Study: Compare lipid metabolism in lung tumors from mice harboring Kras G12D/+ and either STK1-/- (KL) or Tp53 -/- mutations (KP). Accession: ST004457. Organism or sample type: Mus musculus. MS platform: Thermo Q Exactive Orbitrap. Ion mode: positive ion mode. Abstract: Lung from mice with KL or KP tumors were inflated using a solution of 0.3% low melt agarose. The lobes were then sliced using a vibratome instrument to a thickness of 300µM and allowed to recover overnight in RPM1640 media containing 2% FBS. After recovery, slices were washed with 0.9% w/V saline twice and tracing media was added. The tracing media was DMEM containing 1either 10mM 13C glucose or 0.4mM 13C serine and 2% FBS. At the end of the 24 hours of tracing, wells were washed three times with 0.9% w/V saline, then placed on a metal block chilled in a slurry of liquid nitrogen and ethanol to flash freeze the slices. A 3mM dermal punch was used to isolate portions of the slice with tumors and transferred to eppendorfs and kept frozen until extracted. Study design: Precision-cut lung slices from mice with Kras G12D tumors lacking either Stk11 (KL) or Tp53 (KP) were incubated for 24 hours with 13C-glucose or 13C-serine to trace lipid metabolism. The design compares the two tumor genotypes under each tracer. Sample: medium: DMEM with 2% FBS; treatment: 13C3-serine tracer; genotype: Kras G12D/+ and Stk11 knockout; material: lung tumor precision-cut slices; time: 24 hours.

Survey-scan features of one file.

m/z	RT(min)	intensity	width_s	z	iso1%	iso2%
1592.062	11.05	1.9e6	5	1	107	52
664.490	11.05	9.2e5	10	1	65	-
764.523	11.05	8.7e5	7	-	-	-
687.494	11.05	7.8e5	4	-	-	-
1571.071	11.05	6.2e5	3	-	-	-
696.474	11.06	2.2e6	5	1	31	-
820.548	11.06	1.8e6	5	-	-	-
1470.024	11.06	1.4e6	4	1	87	-
686.510	11.06	1.2e6	6	1	40	-
1502.050	11.06	9.8e5	7	-	-	-
782.566	11.06	8.0e5	4	-	-	-
745.498	11.07	5.0e6	5	1	53	-
1568.063	11.07	2.2e6	4	1	80	-
1497.045	11.07	1.2e6	5	-	-	-
588.534	11.07	8.2e5	6	-	-	-
1081.698	11.08	2.7e6	6	1	59	28
1463.053	11.08	2.0e6	4	1	107	35
1468.007	11.08	1.2e6	3	1	56	-
1577.086	11.08	9.5e5	4	1	100	-
793.578	11.08	6.1e5	4	-	-	-
824.578	11.08	6.0e5	4	-	-	-
840.574	11.08	5.3e6	6	1	52	14
1560.058	11.08	4.1e6	4	1	83	47
772.548	11.08	4.0e6	5	1	49	-
787.527	11.08	3.9e6	6	1	37	-
823.547	11.08	3.6e6	5	1	55	17
775.547	11.08	2.2e6	7	1	48	13
776.579	11.08	1.6e6	7	-	-	-
1501.043	11.08	1.3e6	11	-	-	-
876.575	11.08	7.8e5	5	1	64	-
805.536	11.09	5.3e6	5	1	42	-
636.459	11.09	2.4e6	5	1	35	-
1065.704	11.09	2.0e6	5	1	62	30
826.558	11.09	1.6e6	5	1	49	-
738.564	11.09	1.1e6	4	1	41	-
710.474	11.09	1.0e6	5	-	-	-
793.548	11.09	1.0e6	5	1	42	-
635.539	11.09	9.0e5	7	-	-	-
860.806	11.09	8.7e5	4	-	-	-
711.478	11.09	7.8e5	3	-	-	-
